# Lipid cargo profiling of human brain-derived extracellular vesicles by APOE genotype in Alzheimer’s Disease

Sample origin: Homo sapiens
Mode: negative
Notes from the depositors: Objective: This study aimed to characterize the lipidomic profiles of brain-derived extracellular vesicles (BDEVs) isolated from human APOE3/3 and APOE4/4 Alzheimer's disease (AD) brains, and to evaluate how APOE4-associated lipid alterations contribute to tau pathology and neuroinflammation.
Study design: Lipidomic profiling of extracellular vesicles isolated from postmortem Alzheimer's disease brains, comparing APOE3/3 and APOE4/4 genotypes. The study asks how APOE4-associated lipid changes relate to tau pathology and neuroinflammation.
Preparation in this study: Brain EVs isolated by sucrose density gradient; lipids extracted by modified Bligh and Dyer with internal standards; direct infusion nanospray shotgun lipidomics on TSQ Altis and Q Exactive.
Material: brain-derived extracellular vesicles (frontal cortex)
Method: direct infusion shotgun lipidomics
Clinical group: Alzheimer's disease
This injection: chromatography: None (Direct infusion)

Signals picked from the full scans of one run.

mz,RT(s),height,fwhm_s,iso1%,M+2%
867.522,93,8.1e4,9,-,-
830.593,93,7.9e4,7,-,-
850.667,94,8.5e4,3,-,-
736.405,94,8.6e4,5,-,-
737.997,95,8.5e4,4,-,-
587.319,95,8.1e4,6,-,-
677.493,95,7.9e4,6,-,-
737.512,95,7.8e4,6,-,-
594.380,95,8.4e4,12,-,-
698.604,95,8.0e4,4,-,-
891.607,96,8.2e4,5,-,-
779.522,96,7.4e4,7,-,-
865.505,98,8.0e4,10,-,-
782.569,98,8.5e4,10,-,-
678.363,98,8.4e4,10,-,-
592.362,98,7.9e4,3,-,-
797.534,99,8.4e4,4,-,-
661.548,99,8.7e4,3,-,-
608.321,99,8.1e4,4,-,-
896.493,99,7.8e4,3,-,-
838.596,100,7.0e4,4,-,-
758.507,101,8.6e4,4,-,-
620.358,102,8.5e4,9,-,-
627.532,102,8.6e4,10,-,-
785.519,102,7.9e4,5,-,-
854.556,103,8.3e4,12,-,-
876.938,103,8.1e4,12,-,-
737.997,104,8.3e4,10,-,-
830.593,104,7.9e4,5,-,-
676.384,105,7.5e4,4,-,-
565.334,106,7.8e4,4,-,-
661.548,107,7.8e4,4,-,-
740.538,107,7.2e4,6,-,-
765.527,107,7.5e4,7,-,-
601.324,107,7.3e4,5,-,-
618.342,107,6.5e4,4,-,-
624.352,108,8.1e4,9,-,-
576.331,108,7.0e4,7,-,-
658.573,109,8.6e4,9,-,-
918.542,109,8.4e4,4,-,-
871.537,109,8.2e4,8,-,-
796.600,109,8.1e4,5,-,-
904.950,110,7.9e4,9,-,-
662.369,110,7.9e4,9,-,-
793.504,110,7.6e4,5,-,-
823.567,110,7.9e4,8,-,-
832.609,110,7.8e4,5,-,-
847.627,110,7.6e4,4,-,-
682.395,110,7.4e4,5,-,-
683.503,111,7.4e4,5,-,-
912.568,112,7.7e4,6,-,-
833.649,112,7.4e4,5,-,-
698.605,112,7.1e4,7,-,-
558.315,114,8.2e4,4,-,-
874.583,116,8.5e4,8,-,-
827.522,116,8.5e4,8,-,-
779.562,116,8.1e4,9,-,-
813.585,116,7.9e4,5,-,-
782.570,117,8.7e4,17,-,-
594.380,117,8.4e4,14,-,-
830.593,117,8.2e4,5,-,-
803.582,117,7.8e4,13,-,-
678.399,117,6.9e4,8,-,-
682.395,117,8.3e4,13,-,-
753.545,117,7.1e4,9,-,-
764.538,117,7.0e4,5,-,-
872.568,118,8.5e4,5,-,-
936.674,118,8.0e4,7,-,-
661.548,118,7.8e4,5,-,-
874.675,118,7.5e4,6,-,-
851.564,119,8.1e4,13,-,-
898.547,119,6.8e4,5,-,-
558.315,120,6.7e4,12,-,-
910.940,120,6.8e4,4,-,-
865.505,122,6.7e4,5,-,-
676.385,123,6.7e4,8,-,-
596.321,123,6.4e4,4,-,-
936.844,123,7.7e4,6,-,-
715.493,123,6.1e4,5,-,-
622.337,123,5.7e4,5,-,-
909.649,124,7.6e4,4,-,-
801.513,127,8.4e4,16,-,-
603.477,127,7.8e4,8,-,-
942.928,127,6.2e4,3,-,-
852.539,127,6.2e4,4,-,-
842.519,127,6.0e4,6,-,-
627.533,128,7.3e4,5,-,-
874.583,128,7.0e4,5,-,-
785.518,128,6.9e4,6,-,-
601.324,128,6.7e4,10,-,-
758.508,128,6.0e4,4,-,-
896.493,128,8.6e4,7,-,-
662.369,128,8.6e4,10,-,-
776.524,128,7.4e4,5,-,-
930.537,128,7.3e4,3,-,-
711.982,128,7.1e4,21,-,-
899.512,128,6.5e4,6,-,-
813.585,128,6.3e4,4,-,-
872.568,129,6.3e4,8,-,-
683.503,129,7.4e4,3,-,-
830.593,130,7.1e4,6,-,-
943.805,130,8.7e4,10,-,-
842.550,130,7.7e4,3,-,-
557.321,130,6.7e4,9,-,-
753.546,130,6.6e4,3,-,-
865.504,131,8.6e4,10,-,-
740.538,131,8.0e4,3,-,-
827.523,131,7.9e4,5,-,-
936.674,133,8.6e4,10,-,-
830.520,133,7.8e4,8,-,-
596.321,133,7.7e4,5,-,-
722.511,133,7.7e4,6,-,-
769.573,133,6.9e4,4,-,-
591.404,133,6.8e4,3,-,-
638.332,133,6.3e4,5,-,-
904.950,133,7.6e4,20,-,-
704.379,133,6.8e4,6,-,-
653.493,133,6.5e4,3,-,-
768.958,134,8.2e4,9,-,-
700.487,134,7.1e4,6,-,-
891.689,134,6.8e4,5,-,-
588.331,136,6.5e4,10,-,-
701.997,137,8.0e4,6,-,-
930.536,138,8.2e4,4,-,-
871.536,138,8.4e4,5,-,-
830.520,138,8.2e4,4,-,-
781.537,139,8.4e4,9,-,-
899.513,139,7.0e4,4,-,-
881.502,140,8.4e4,16,-,-
912.567,140,7.9e4,15,-,-
761.554,141,8.2e4,6,-,-
742.334,141,8.7e4,10,-,-
830.554,141,8.5e4,3,-,-
618.342,141,8.5e4,3,-,-
830.593,141,7.9e4,3,-,-
954.844,141,7.6e4,7,-,-
653.493,142,8.0e4,3,-,-
701.997,143,8.0e4,6,-,-
765.527,144,8.4e4,13,-,-
850.667,144,8.7e4,5,-,-
682.395,144,8.6e4,8,-,-
872.568,144,8.3e4,18,-,-
576.331,144,8.0e4,10,-,-
565.334,144,7.7e4,16,-,-
827.565,144,7.3e4,4,-,-
603.477,145,8.6e4,9,-,-
818.630,145,8.4e4,6,-,-
740.012,145,7.5e4,9,-,-
949.567,145,7.3e4,3,-,-
711.627,146,8.3e4,6,-,-
930.536,146,6.9e4,5,-,-
560.299,146,6.9e4,5,-,-
729.528,147,8.3e4,8,-,-
722.511,148,8.1e4,10,-,-
602.177,148,7.2e4,3,-,-
879.672,148,5.8e4,3,-,-
974.791,148,7.5e4,6,-,-
624.353,148,7.3e4,8,-,-
811.570,149,7.1e4,3,-,-
618.342,150,7.8e4,4,-,-
676.384,150,7.0e4,4,-,-
936.673,150,8.3e4,5,-,-
715.493,150,7.4e4,5,-,-
591.404,150,7.3e4,5,-,-
860.535,150,6.7e4,7,-,-
912.489,151,6.9e4,4,-,-
638.332,151,6.8e4,7,-,-
557.322,151,6.8e4,4,-,-
638.369,152,8.7e4,7,-,-
637.356,152,6.7e4,6,-,-
776.944,152,6.3e4,3,-,-
942.928,153,7.7e4,4,-,-
698.605,153,5.6e4,4,-,-
711.982,153,8.2e4,5,-,-
622.337,155,7.5e4,6,-,-
896.494,155,6.7e4,5,-,-
779.562,155,7.8e4,8,-,-
910.940,156,8.4e4,10,-,-
627.532,156,7.0e4,8,-,-
930.672,157,8.4e4,3,-,-
620.357,157,8.4e4,9,-,-
899.531,157,7.6e4,4,-,-
683.503,157,7.6e4,10,-,-
790.504,157,7.5e4,5,-,-
660.542,157,7.4e4,5,-,-
856.537,158,8.7e4,5,-,-
954.844,158,8.5e4,16,-,-
653.493,158,8.4e4,5,-,-
686.604,158,8.2e4,3,-,-
874.675,159,8.7e4,6,-,-
742.334,159,8.5e4,4,-,-
664.348,160,8.2e4,8,-,-
560.455,161,8.4e4,4,-,-
634.949,161,8.3e4,4,-,-
676.384,161,7.1e4,4,-,-
745.523,162,8.0e4,4,-,-
624.955,163,7.8e4,5,-,-
590.953,164,8.1e4,5,-,-
660.555,164,7.4e4,16,-,-
842.550,165,8.3e4,5,-,-
